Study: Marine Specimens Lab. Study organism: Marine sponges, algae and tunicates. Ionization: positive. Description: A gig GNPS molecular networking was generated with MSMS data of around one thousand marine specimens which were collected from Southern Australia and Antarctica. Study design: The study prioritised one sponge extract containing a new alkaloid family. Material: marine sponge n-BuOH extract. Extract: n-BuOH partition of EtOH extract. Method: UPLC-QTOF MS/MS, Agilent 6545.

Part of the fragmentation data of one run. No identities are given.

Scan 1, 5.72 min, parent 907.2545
Major: 57.0357; 58.0387; 73.0456; 221.0843; 222.0820; 281.0495; 341.0128; 356.0695; 429.0922; 430.0967.

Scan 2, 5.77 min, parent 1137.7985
Major: 57.0315; 60.0500; 81.0307; 87.0426; 88.0462; 157.1256; 282.1654; 502.3055; 864.3314; 1093.7927.

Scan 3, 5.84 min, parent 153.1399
Major: 69.0696; 96.0800; 98.0829; 123.0959; 153.1399. Minor: 56.0478; 81.0541; 81.0737; 84.0710; 98.0468.

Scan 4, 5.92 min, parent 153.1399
Major: 55.0533; 69.0677; 98.0816; 111.0898. Minor: 56.0472; 68.0471; 77.0374; 80.0457; 83.0721; 153.1403.

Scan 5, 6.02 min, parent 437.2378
Major: 437.2340. Minor: 91.0514; 98.0594; 98.9822; 106.0696; 107.9612; 121.1062; 145.0992; 183.1019; 305.1694.

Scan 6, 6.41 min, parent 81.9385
Major: 55.9348. Minor: 55.9564; 56.9445.

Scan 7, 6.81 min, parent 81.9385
Major: 55.9330. Minor: 55.9566; 56.9413; 68.9504.

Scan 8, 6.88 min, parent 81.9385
Major: 55.9340; 67.0415; 68.0490; 68.9508. Minor: 56.9418; 57.9408; 69.9414.

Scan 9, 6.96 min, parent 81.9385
Major: 55.9344. Minor: 55.9571; 56.9408; 67.0404.
